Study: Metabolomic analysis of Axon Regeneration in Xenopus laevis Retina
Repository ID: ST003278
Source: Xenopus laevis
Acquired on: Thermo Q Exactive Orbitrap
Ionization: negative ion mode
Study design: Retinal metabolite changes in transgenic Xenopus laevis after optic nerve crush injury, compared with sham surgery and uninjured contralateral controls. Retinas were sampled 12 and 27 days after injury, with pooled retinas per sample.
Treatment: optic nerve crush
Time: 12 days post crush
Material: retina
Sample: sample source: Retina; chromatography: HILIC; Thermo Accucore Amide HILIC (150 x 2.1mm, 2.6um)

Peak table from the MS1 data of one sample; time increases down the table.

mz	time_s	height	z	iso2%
499.2835	86	1.1e4	-	-
168.8863	88	2.1e4	-	-
251.8460	88	1.4e4	-	-
197.7986	88	1.2e4	-	-
80.9736	89	2.8e5	-	-
82.9706	89	1.1e5	-	-
144.9909	89	5.4e4	-	-
209.8335	90	4.4e5	-	-
214.1347	90	4.1e5	1	-
186.1032	90	3.4e5	1	-
159.8687	90	3.0e5	-	-
148.0066	90	2.9e5	-	-
191.8546	90	2.8e5	-	-
114.0164	90	2.8e5	-	-
200.1189	90	2.7e5	1	-
257.8195	90	2.6e5	-	-
139.0010	90	2.6e5	-	-
255.8223	90	2.4e5	-	-
129.9749	90	2.2e5	-	-
138.8592	90	2.1e5	-	-
226.8238	90	1.7e5	-	-
158.8459	90	1.6e5	-	-
190.9280	90	1.5e5	-	-
180.9726	90	1.5e5	-	-
191.0000	90	1.4e5	-	-
164.0041	90	1.4e5	-	-
222.8113	90	1.4e5	-	-
160.8427	90	1.4e5	-	-
277.1309	90	1.3e5	1	-
209.9488	90	1.2e5	-	-
172.0837	90	1.1e5	-	-
110.9747	90	1.1e5	1	15
259.8166	90	1.1e5	-	-
119.9460	90	1.1e5	-	-
124.9830	90	1.0e5	-	-
159.8779	90	1.0e5	-	-
128.9586	90	1.0e5	-	-
249.0995	90	1.0e5	-	-
263.1153	90	1.0e5	-	-
594.3224	90	9.9e4	1	-
111.0189	90	9.4e4	-	-
243.8994	90	9.4e4	-	-
115.0026	90	9.3e4	-	-
203.8441	90	9.1e4	-	-
188.8609	90	9.0e4	1	-
166.8325	90	8.9e4	-	-
161.8492	90	8.9e4	-	-
172.0913	90	8.7e4	-	-
248.9607	90	8.6e4	-	-
135.9701	90	8.6e4	-	-
163.8463	90	8.5e4	-	-
231.0710	90	8.4e4	-	-
177.8442	90	8.2e4	-	-
141.8671	90	7.8e4	-	-
179.8415	90	7.0e4	-	-
241.7578	90	6.9e4	-	-
138.0047	90	6.9e4	-	-
207.9183	90	6.6e4	-	-
236.0808	90	6.6e4	-	-
82.9529	90	6.1e4	-	-
161.8417	90	6.0e4	-	-
239.7603	90	5.9e4	-	-
198.0403	90	5.8e4	-	-
143.8642	90	5.4e4	-	-
157.8624	90	5.4e4	-	-
121.9431	90	5.0e4	-	-
243.7553	90	4.8e4	-	-
180.8990	90	4.6e4	-	-
213.8829	90	4.6e4	-	-
488.0751	90	4.6e4	-	-
309.1015	90	4.5e4	-	-
211.8305	90	4.3e4	-	-
142.8958	90	4.3e4	-	-
336.0782	90	4.3e4	-	-
105.9593	90	4.3e4	-	-
328.1282	90	4.3e4	-	-
159.8860	90	4.0e4	-	-
232.8586	90	4.0e4	-	-
102.9557	90	4.0e4	-	-
490.0721	90	3.9e4	-	-
228.8459	90	3.9e4	-	-
231.9315	90	3.6e4	-	-
316.9484	90	3.5e4	-	-
189.9310	90	3.4e4	-	-
215.8684	90	3.4e4	-	-
345.1837	90	3.4e4	-	-
172.0924	90	3.4e4	-	-
126.9041	90	3.4e4	-	-
125.8721	90	3.2e4	-	-
190.0036	90	3.1e4	-	-
145.0498	90	3.1e4	-	-
116.9275	90	2.9e4	-	-
245.8949	90	2.9e4	-	-
234.8557	90	2.8e4	-	-
302.1514	90	2.8e4	-	-
199.7971	90	2.8e4	-	-
186.8637	90	2.7e4	-	-
206.8400	90	2.7e4	-	-
118.0036	90	2.6e4	-	-
281.1259	90	2.6e4	-	-
216.8217	90	2.6e4	-	-
158.9779	90	2.6e4	-	-
230.8431	90	2.5e4	-	-
287.7469	90	2.4e4	-	-
289.7440	90	2.3e4	-	-
484.2645	90	2.1e4	-	-
236.0959	90	2.0e4	-	-
176.8363	90	2.0e4	-	-
156.8727	90	2.0e4	-	-
172.0638	90	1.9e4	-	-
132.8694	90	1.9e4	-	-
178.8334	90	1.8e4	-	-
327.2334	90	1.8e4	-	-
144.8939	90	1.8e4	-	-
179.8401	90	1.6e4	-	-
108.9345	90	1.6e4	-	-
368.0844	90	1.6e4	-	-
332.0910	90	1.6e4	-	-
209.0039	90	1.5e4	-	-
253.8269	90	1.5e4	-	-
196.9465	90	1.5e4	-	-
199.7751	90	1.5e4	-	-
309.9586	90	1.5e4	-	-
384.9356	90	1.4e4	-	-
179.8832	90	1.3e4	-	-
161.8843	90	1.3e4	-	-
199.8328	90	1.3e4	-	-
179.9022	90	1.2e4	-	-
117.0196	90	1.1e4	-	-
199.7942	90	1.1e4	-	-
144.9908	92	4.7e4	-	-
107.9927	93	3.1e5	-	-
199.7988	93	3.9e4	-	-
197.7947	93	1.2e4	-	-
186.1030	97	3.7e5	1	-
146.9650	97	3.7e5	-	-
158.9902	97	3.6e5	-	-
136.8609	97	3.4e5	-	-
209.9486	97	3.3e5	1	17
139.0009	97	2.8e5	-	-
209.8333	97	2.8e5	-	-
220.8139	97	2.7e5	-	-
214.8795	97	2.6e5	-	-
218.8168	97	2.4e5	-	-
82.9706	97	2.3e5	-	-
159.8685	97	1.9e5	-	-
138.8591	97	1.7e5	-	-
158.8458	97	1.3e5	-	-
190.9999	97	1.2e5	-	-
135.9699	97	1.0e5	-	-
137.0080	97	1.0e5	-	-
249.0992	97	9.8e4	-	-
222.8110	97	9.1e4	-	-
198.0402	97	8.9e4	-	-
124.9829	97	8.8e4	-	-
110.9746	97	8.6e4	-	-
231.0708	97	8.6e4	-	-
263.1151	97	8.4e4	-	-
190.9279	97	8.0e4	-	-
199.7995	97	7.8e4	-	-
167.8359	97	7.7e4	-	-
185.8650	97	7.6e4	-	-
216.8766	97	7.6e4	-	-
165.0185	97	7.5e4	-	-
594.3222	97	7.5e4	1	-
236.0806	97	6.6e4	-	-
68.9944	97	6.5e4	-	-
82.9528	97	6.4e4	-	-
138.0045	97	6.3e4	-	-
298.9431	97	6.2e4	-	-
304.0788	97	6.2e4	-	-
177.8441	97	5.7e4	-	-
243.8992	97	5.2e4	-	-
203.8439	97	5.2e4	-	-
256.0495	97	5.2e4	-	-
336.0779	97	4.9e4	-	-
105.9592	97	4.8e4	-	-
117.0182	97	4.7e4	-	-
277.0598	97	4.6e4	-	-
259.8163	97	4.4e4	-	-
163.8461	97	4.3e4	-	-
241.8989	97	4.2e4	-	-
307.9607	97	4.2e4	-	-
161.8490	97	4.1e4	-	-
226.8009	97	4.1e4	-	-
395.1403	97	4.1e4	-	-
172.0820	97	4.0e4	-	-
243.7551	97	4.0e4	-	-
179.8412	97	3.8e4	-	-
141.8671	97	3.7e4	-	-
178.8146	97	3.7e4	-	-
180.8989	97	3.6e4	-	-
145.0497	97	3.2e4	-	-
171.8308	97	3.2e4	-	-
126.9039	97	2.9e4	-	-
352.0729	97	2.7e4	-	-
236.0957	97	2.7e4	-	-
84.9499	97	2.7e4	-	-
222.0800	97	2.6e4	-	-
359.1100	97	2.4e4	-	-
75.0074	97	2.4e4	-	-
212.8842	97	2.4e4	-	-
164.1015	97	2.4e4	-	-
190.9569	97	2.3e4	-	-
172.0805	97	2.2e4	-	-
181.0806	97	2.2e4	-	-
368.0840	97	2.1e4	-	-
488.0748	97	2.1e4	-	-
182.8736	97	1.8e4	-	-
131.0338	97	1.6e4	-	-
189.0335	97	1.6e4	-	-
181.8368	97	1.5e4	-	-
287.0782	97	1.5e4	-	-
213.9821	97	1.4e4	-	-
175.9804	97	1.3e4	-	-
87.7112	97	1.2e4	-	-
87.7092	97	1.0e4	-	-
214.1345	99	4.0e5	1	-
372.1301	99	3.3e5	1	-
200.1187	99	3.0e5	1	-
178.8796	99	2.8e5	-	-
148.0064	99	2.7e5	-	-
173.0843	99	1.9e5	1	-
255.8221	99	1.7e5	-	-
135.0747	99	1.6e5	-	-
257.8192	99	1.6e5	-	-
129.9747	99	1.6e5	-	-
82.9706	99	1.6e5	-	-
389.1205	99	1.6e5	1	-
180.8779	99	1.5e5	-	-
111.0188	99	1.4e5	-	-
386.0748	99	1.4e5	-	-
180.9724	99	1.2e5	-	-
119.9459	99	1.2e5	-	-
129.0546	99	1.2e5	-	-
277.1307	99	1.1e5	-	-
362.1014	99	1.0e5	1	39
260.1405	99	9.1e4	-	-
381.1602	99	8.8e4	1	37
378.1503	99	8.4e4	-	-
195.8052	99	8.3e4	-	-
391.1891	99	8.2e4	-	-
248.9604	99	8.0e4	-	-
128.9585	99	7.8e4	-	-
246.1247	99	7.6e4	-	-
169.8329	99	6.8e4	-	-
161.8415	99	6.7e4	-	-
232.1089	99	6.4e4	-	-
264.1354	99	6.1e4	-	-
328.1279	99	6.1e4	-	-
166.8323	99	5.6e4	-	-
177.0123	99	5.6e4	-	-
250.1115	99	5.4e4	-	-
259.0011	99	5.4e4	-	-
345.1833	99	5.0e4	-	-
308.1713	99	4.9e4	-	-
302.1511	99	4.9e4	-	-
163.8386	99	4.6e4	-	-
228.9937	99	4.6e4	-	-
133.9907	99	4.5e4	-	-
158.9777	99	4.5e4	-	-
342.1195	99	4.3e4	-	-
314.1124	99	4.0e4	-	-
287.0886	99	4.0e4	-	-
305.9633	99	3.9e4	-	-
102.9556	99	3.9e4	-	-
392.1924	99	3.8e4	-	-
368.1214	99	3.8e4	-	-
300.0966	99	3.7e4	-	-
160.8384	99	3.6e4	-	-
186.8636	99	3.6e4	-	-
160.0220	99	3.5e4	-	-
123.9010	99	3.3e4	-	-
144.9225	99	3.3e4	-	-
159.8443	99	3.2e4	-	-
87.7167	99	3.2e4	-	-
418.0809	99	3.2e4	-	-
219.0902	99	3.1e4	-	-
116.9273	99	3.1e4	-	-
89.0231	99	3.0e4	-	-
159.8778	99	2.9e4	-	-
114.9886	99	2.8e4	-	-
432.0964	99	2.7e4	-	-
321.1027	99	2.7e4	-	-
87.7129	99	2.4e4	-	-
318.0870	99	2.3e4	-	-
156.9956	99	2.3e4	-	-
87.7132	99	2.2e4	-	-
195.8386	99	2.2e4	-	-
195.7830	99	2.2e4	-	-
207.9180	99	2.1e4	-	-
197.8351	99	2.0e4	-	-
182.9879	99	1.8e4	-	-
87.7139	99	1.8e4	-	-
195.8183	99	1.7e4	-	-
879.1716	99	1.7e4	-	-
287.1516	99	1.6e4	-	-
149.9932	99	1.6e4	-	-
134.0714	99	1.6e4	-	-
387.0261	99	1.5e4	-	-
197.7955	99	1.5e4	-	-
159.8664	99	1.5e4	-	-
123.9102	99	1.2e4	-	-
117.0195	99	1.1e4	-	-
168.9886	100	4.5e4	-	-
88.0027	100	2.5e4	-	-
87.7115	100	1.3e4	-	-
159.9935	100	1.2e4	-	-
789.4120	100	1.1e4	-	-
172.0835	102	6.7e4	-	-
137.0347	102	1.5e4	-	-
198.8079	104	1.9e5	-	-
200.8049	104	1.1e5	-	-
129.9748	104	8.5e4	-	-
172.0837	104	7.6e4	-	-
172.0913	104	7.4e4	-	-
119.9459	104	6.5e4	-	-
290.0632	104	3.1e4	-	-
263.0441	104	2.1e4	-	-
160.8384	104	1.6e4	-	-
171.8313	104	1.6e4	-	-
273.0732	104	1.2e4	-	-
131.0340	104	1.1e4	-	-
197.8026	105	6.6e4	-	-
197.8127	105	5.7e4	-	-
748.3587	105	2.2e4	-	-
112.9821	107	1.1e4	-	-
164.8354	108	3.8e5	-	-
191.8547	108	2.4e5	-	-
186.1031	108	2.4e5	-	-
185.8652	108	1.5e5	-	-
170.8702	108	1.5e5	-	-
180.8991	108	1.4e5	-	-
224.8267	108	1.3e5	-	-
123.9010	108	1.2e5	-	-
222.8296	108	1.2e5	-	-
146.9378	108	1.2e5	-	-
173.0844	108	1.1e5	-	-
224.8032	108	8.9e4	-	-
180.9725	108	8.3e4	-	-
141.8672	108	7.1e4	-	-
207.9183	108	6.7e4	-	-
243.8994	108	6.7e4	-	-
128.9586	108	6.1e4	-	-
248.9606	108	4.8e4	-	-
182.8962	108	4.4e4	-	-
166.8324	108	3.8e4	-	-
226.8238	108	3.7e4	-	-
222.8111	108	3.3e4	-	-
192.9284	108	2.1e4	-	-
316.9480	108	2.1e4	-	-
173.0936	108	1.6e4	-	-
136.8609	113	2.4e5	-	-
201.8209	113	1.1e4	-	-
124.9232	115	2.4e4	-	-
132.8629	115	9.8e3	-	-
190.9278	116	4.4e5	1	7
107.9927	116	2.7e5	-	-
227.7935	116	1.5e5	1	19
312.7313	116	4.4e4	1	77
188.9325	116	3.1e4	-	-
102.9556	116	3.0e4	-	-
127.8962	116	3.0e4	-	-
310.7333	116	2.6e4	-	-
258.9160	116	2.6e4	-	-
159.8859	116	1.7e4	-	-
196.9465	116	1.4e4	-	-
318.7983	116	1.3e4	-	-
335.8620	116	1.2e4	-	-
80.9736	117	3.7e5	-	-
178.8796	117	2.5e5	-	-
138.8591	117	2.1e5	-	-
123.9009	117	1.9e5	-	-
170.8701	117	1.4e5	-	-
244.8067	117	1.3e5	-	-
180.8990	117	1.3e5	-	-
246.8049	117	1.1e5	1	39
189.9310	117	8.8e4	-	-
172.8671	117	8.5e4	-	-
125.8991	117	8.1e4	-	-
142.8957	117	7.7e4	-	-
197.8893	117	7.4e4	-	-
180.9724	117	7.0e4	-	-
118.0134	117	7.0e4	-	-
125.8980	117	6.2e4	-	-
307.9608	117	6.1e4	-	-
305.9634	117	5.9e4	-	-
230.7660	117	5.3e4	-	-
232.7636	117	5.0e4	-	-
255.7706	117	4.9e4	-	-
212.8842	117	4.9e4	-	-
253.7726	117	4.2e4	-	-
182.8960	117	4.2e4	-	-
207.9182	117	4.1e4	-	-
146.9074	117	4.1e4	-	-
336.0780	117	4.1e4	1	-
234.7613	117	3.9e4	-	-
336.8589	117	3.6e4	-	-
325.1844	117	3.2e4	-	-
249.0993	117	3.2e4	-	-
